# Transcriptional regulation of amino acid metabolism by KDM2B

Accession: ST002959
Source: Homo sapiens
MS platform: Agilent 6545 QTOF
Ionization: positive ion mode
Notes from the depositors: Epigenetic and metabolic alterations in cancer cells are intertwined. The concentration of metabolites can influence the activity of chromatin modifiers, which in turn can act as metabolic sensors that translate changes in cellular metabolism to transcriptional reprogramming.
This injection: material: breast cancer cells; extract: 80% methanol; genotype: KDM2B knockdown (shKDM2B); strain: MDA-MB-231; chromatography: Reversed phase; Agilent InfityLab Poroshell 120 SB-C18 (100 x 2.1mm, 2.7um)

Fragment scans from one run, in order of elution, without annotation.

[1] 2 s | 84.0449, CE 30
M/Z, INTENSITY
55.055, 14
56.050, 189
56.966, 8
71.953, 6
84.045, 1000

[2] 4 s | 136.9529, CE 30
M/Z, INTENSITY
72.938, 263
90.948, 233
91.055, 1000

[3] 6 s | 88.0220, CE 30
M/Z, INTENSITY
56.051, 29
60.046, 22
69.071, 34
70.066, 1000
72.999, 74

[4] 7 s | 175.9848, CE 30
M/Z, INTENSITY
86.007, 28
88.022, 1000
89.025, 31
114.957, 130
115.964, 72
116.973, 59
117.980, 104
130.032, 931
131.036, 56
132.967, 55
161.009, 30
161.971, 40

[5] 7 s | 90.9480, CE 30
M/Z, INTENSITY
55.055, 31
55.935, 71
60.046, 50
65.039, 53
70.066, 56
72.082, 1000
72.938, 269
73.085, 61
84.977, 29

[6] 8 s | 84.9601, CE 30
M/Z, INTENSITY
53.003, 30
56.051, 1000
57.034, 72
67.055, 37
71.952, 110
84.960, 318

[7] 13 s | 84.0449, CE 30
M/Z, INTENSITY
55.055, 14
56.051, 190
56.966, 6
71.953, 10
84.045, 1000

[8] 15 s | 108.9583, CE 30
M/Z, INTENSITY
67.055, 1000
78.934, 407
80.050, 998
81.071, 693

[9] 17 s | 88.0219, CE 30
M/Z, INTENSITY
56.051, 33
68.050, 23
69.071, 25
70.066, 1000
72.999, 76

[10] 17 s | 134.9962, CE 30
M/Z, INTENSITY
53.039, 212
55.935, 263
83.934, 177
84.960, 643
90.949, 206
91.055, 301
91.941, 250
95.050, 364
107.050, 1000

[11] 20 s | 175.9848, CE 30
M/Z, INTENSITY
74.938, 21
77.006, 23
86.007, 25
88.022, 1000
89.026, 28
90.018, 21
94.066, 23
95.016, 33
98.985, 30
114.957, 167
115.964, 83
116.973, 83
117.980, 127
130.032, 838
131.036, 55
132.028, 25
132.967, 58
161.011, 25
161.970, 35

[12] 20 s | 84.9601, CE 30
M/Z, INTENSITY
56.050, 1000
56.966, 75
67.055, 26
68.025, 48
71.952, 99
84.960, 304

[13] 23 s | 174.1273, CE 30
M/Z, INTENSITY
72.938, 117
80.945, 22
88.022, 1000
89.941, 21
90.948, 50
95.016, 21
97.969, 27
98.984, 31
107.951, 21
113.964, 229
116.967, 56
128.951, 27
130.033, 831
130.981, 41
131.974, 49
132.080, 30
141.959, 118
144.996, 30
145.967, 20
159.013, 397
160.014, 96
161.009, 66
174.129, 571

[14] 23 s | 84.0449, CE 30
M/Z, INTENSITY
55.055, 16
56.051, 179
57.034, 6
71.953, 7
84.045, 1000

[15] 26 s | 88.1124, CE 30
M/Z, INTENSITY
56.051, 29
58.066, 30
59.050, 24
68.050, 22
70.066, 1000
71.069, 21
72.045, 33
72.999, 84

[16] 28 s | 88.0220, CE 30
M/Z, INTENSITY
56.051, 32
58.066, 22
59.050, 21
69.071, 31
70.066, 1000
72.999, 70

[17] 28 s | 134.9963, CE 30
M/Z, INTENSITY
53.039, 210
55.935, 449
84.960, 457
90.948, 275
91.055, 364
95.050, 352
104.137, 162
104.949, 179
107.050, 1000

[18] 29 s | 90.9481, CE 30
M/Z, INTENSITY
51.029, 29
55.935, 75
60.046, 34
70.066, 69
72.082, 1000
72.938, 296
73.085, 64
83.994, 27
86.034, 31

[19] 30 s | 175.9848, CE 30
M/Z, INTENSITY
86.007, 28
88.022, 1000
89.025, 34
95.017, 24
114.957, 140
115.964, 81
116.972, 59
117.980, 110
130.033, 937
131.036, 49
132.967, 58
161.009, 29
161.971, 46

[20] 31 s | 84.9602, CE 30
M/Z, INTENSITY
56.051, 1000
56.966, 82
68.025, 38
71.953, 87
84.960, 308

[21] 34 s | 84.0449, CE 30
M/Z, INTENSITY
55.055, 15
56.050, 202
56.965, 6
71.953, 6
84.045, 1000

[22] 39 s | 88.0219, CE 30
M/Z, INTENSITY
56.050, 32
60.045, 20
68.050, 24
69.071, 37
70.066, 1000
72.999, 71

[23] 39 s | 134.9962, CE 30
M/Z, INTENSITY
55.935, 395
57.941, 220
74.953, 241
84.960, 710
90.949, 354
91.055, 381
95.050, 405
104.949, 339
107.050, 1000

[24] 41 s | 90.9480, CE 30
M/Z, INTENSITY
55.935, 43
60.046, 62
65.039, 65
70.066, 30
72.082, 1000
72.938, 207
73.085, 53

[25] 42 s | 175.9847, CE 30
M/Z, INTENSITY
62.991, 21
86.007, 28
88.022, 1000
89.025, 36
95.017, 29
114.957, 126
115.964, 71
116.973, 48
117.980, 100
130.032, 881
131.036, 65
132.967, 45
143.959, 22
161.009, 29
161.971, 26

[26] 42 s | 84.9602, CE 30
M/Z, INTENSITY
56.051, 1000
56.966, 72
67.055, 43
68.025, 35
71.953, 97
84.960, 304

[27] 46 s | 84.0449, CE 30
M/Z, INTENSITY
55.055, 15
56.050, 188
56.966, 9
71.952, 6
84.045, 1000

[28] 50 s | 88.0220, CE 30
M/Z, INTENSITY
56.051, 34
58.066, 20
60.045, 21
69.071, 25
70.066, 1000
72.999, 96

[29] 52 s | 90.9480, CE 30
M/Z, INTENSITY
53.023, 28
55.075, 28
55.935, 76
57.058, 40
60.045, 44
65.039, 48
70.066, 88
71.930, 46
72.082, 1000
72.938, 329
73.085, 81

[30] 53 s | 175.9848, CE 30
M/Z, INTENSITY
86.007, 23
88.022, 1000
89.025, 32
95.017, 25
114.957, 111
115.964, 74
116.973, 39
117.980, 90
128.951, 22
130.033, 938
131.036, 67
132.967, 42
161.009, 25
161.971, 22

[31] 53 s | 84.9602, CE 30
M/Z, INTENSITY
56.051, 1000
56.966, 79
67.055, 25
68.025, 44
71.953, 97

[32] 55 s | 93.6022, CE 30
M/Z, INTENSITY
55.055, 28
56.050, 26
57.058, 559
58.066, 185
70.066, 70
71.074, 1000
72.082, 314
84.081, 193
85.089, 128

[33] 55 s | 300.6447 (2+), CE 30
M/Z, INTENSITY
58.066, 34
70.066, 35
74.061, 227
85.029, 45
86.061, 411
87.064, 21
98.061, 121
99.044, 25
100.077, 23
110.061, 98
112.076, 23
128.071, 25
140.070, 59
158.081, 128
176.091, 557
177.095, 25
221.123, 76
246.120, 130
263.146, 1000
264.150, 81
288.132, 27
383.182, 24
390.162, 31
407.191, 392
408.196, 53
425.200, 501
426.200, 77

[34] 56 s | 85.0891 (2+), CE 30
M/Z, INTENSITY
55.055, 114
56.051, 463
57.058, 837
57.560, 46
58.066, 111
67.055, 26
70.066, 431
71.074, 1000
71.575, 82
71.952, 45
72.082, 38
83.086, 21
112.113, 303

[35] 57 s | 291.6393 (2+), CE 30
M/Z, INTENSITY
58.066, 32
60.057, 21
70.066, 42
71.279, 27
74.061, 236
85.029, 64
86.061, 422
98.060, 111
100.076, 25
110.061, 95
112.077, 33
116.071, 25
140.070, 67
158.081, 144
176.091, 520
177.095, 29
221.124, 79
246.120, 135
256.135, 91
263.146, 681
264.149, 61
288.132, 22
365.167, 83
366.170, 20
390.163, 108
407.190, 1000
408.190, 154

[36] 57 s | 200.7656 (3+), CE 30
M/Z, INTENSITY
58.066, 42
69.552, 135
71.050, 71
73.029, 72
74.061, 80
83.014, 79
85.029, 78
86.061, 159
98.061, 53
99.044, 265
101.024, 91
110.061, 51
114.055, 83
127.039, 46
132.077, 52
140.070, 34
155.974, 48
158.081, 98
176.091, 585
177.095, 64
177.957, 32
194.102, 44
204.098, 64
221.124, 147
246.121, 229
263.146, 1000
264.149, 122
294.119, 51

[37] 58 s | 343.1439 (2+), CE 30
M/Z, INTENSITY
58.066, 21
70.066, 27
70.513, 67
74.061, 159
85.029, 25
86.061, 300
98.061, 91
110.061, 92
112.076, 33
114.636, 23
140.072, 43
150.083, 20
158.081, 115
176.091, 439
177.095, 44
182.767, 21
214.139, 89
221.126, 54
246.120, 74
263.146, 1000
264.149, 80
291.142, 147
321.154, 65
432.221, 25
466.207, 61
510.195, 134

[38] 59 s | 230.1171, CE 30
M/Z, INTENSITY
84.960, 64
95.085, 6
96.995, 6
102.971, 6
141.001, 7
158.027, 10
171.081, 25
189.092, 12
200.107, 51
202.122, 5
216.951, 35
230.118, 1000

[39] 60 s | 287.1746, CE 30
M/Z, INTENSITY
84.077, 9
84.960, 7
95.050, 8
107.050, 14
119.086, 70
119.971, 8
124.873, 8
135.080, 18
192.984, 15
193.836, 8
196.926, 9
214.938, 19
216.948, 24
228.138, 12
234.961, 12
240.155, 27
240.951, 207
241.157, 10
241.954, 61
252.954, 8
258.965, 374
259.964, 93
268.949, 8
276.976, 43
277.976, 12
287.174, 1000

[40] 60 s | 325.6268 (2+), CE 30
M/Z, INTENSITY
60.057, 97
74.061, 407
86.061, 99
98.061, 158
140.072, 143
173.072, 202
176.091, 424
179.588, 310
180.088, 82
182.066, 94
185.073, 164
186.079, 288
186.580, 92
192.082, 118
195.086, 156
195.585, 101
201.084, 106
206.079, 109
215.084, 162
223.076, 115
246.120, 104
251.072, 90
263.145, 1000
303.127, 216
333.150, 151
371.151, 470
372.157, 99
407.190, 118

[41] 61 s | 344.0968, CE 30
M/Z, INTENSITY
74.061, 28
86.061, 56
98.061, 20
176.091, 64
214.139, 1000
215.141, 96
216.951, 153
230.119, 54
232.927, 37
234.960, 122
246.120, 32
263.146, 202
264.149, 20

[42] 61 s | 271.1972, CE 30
M/Z, INTENSITY
57.070, 7
67.891, 7
75.889, 6
84.960, 69
157.083, 13
189.156, 10
200.160, 6
212.905, 31
216.951, 18
230.914, 16
234.961, 9
240.917, 28
241.186, 16
242.948, 27
243.202, 71
243.952, 10
244.205, 6
258.927, 27
260.960, 31
261.964, 6
271.197, 1000

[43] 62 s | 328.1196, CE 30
M/Z, INTENSITY
98.984, 359
174.993, 54
214.139, 1000
214.917, 48
215.141, 106
218.984, 30
232.928, 104
250.940, 36
299.911, 24
300.903, 29

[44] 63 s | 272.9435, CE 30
M/Z, INTENSITY
90.978, 1000
204.958, 37
258.929, 22

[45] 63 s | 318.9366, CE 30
M/Z, INTENSITY
90.978, 1000
120.987, 38
204.958, 94

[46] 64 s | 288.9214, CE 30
M/Z, INTENSITY
90.978, 1000
220.936, 120

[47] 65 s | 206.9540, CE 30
M/Z, INTENSITY
90.978, 1000
91.981, 37
92.981, 22

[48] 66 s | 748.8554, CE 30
M/Z, INTENSITY
90.977, 472
158.963, 500
204.958, 81
226.952, 1000
272.946, 727
273.945, 79
340.932, 86

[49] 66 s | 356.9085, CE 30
M/Z, INTENSITY
90.978, 979
106.951, 59
164.930, 57
186.911, 50
220.933, 1000
288.861, 347

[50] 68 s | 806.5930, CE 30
M/Z, INTENSITY
80.949, 1000
82.945, 352
96.922, 481
98.920, 158
112.896, 218
302.828, 105
360.787, 56
386.807, 53
420.744, 61
444.768, 105
466.751, 58
468.747, 50
470.794, 50
478.711, 59
502.725, 95
504.719, 57
524.703, 130
526.706, 115
528.761, 189
550.740, 126
560.689, 49
572.716, 50
586.708, 78
590.731, 115
592.725, 49
612.734, 55
630.669, 65
696.662, 105

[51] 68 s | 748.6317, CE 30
M/Z, INTENSITY
80.949, 1000
82.945, 395
96.922, 487
98.920, 162
112.896, 162
114.894, 90
244.873, 118
254.825, 169
258.819, 74
270.799, 67
272.796, 105
302.828, 662
304.827, 369
360.787, 394
362.784, 324
364.785, 57
386.814, 78
398.759, 65
418.746, 172
420.744, 292
444.769, 198
460.746, 59
470.794, 76
476.711, 141
478.704, 322
480.694, 115
502.725, 112
536.659, 69
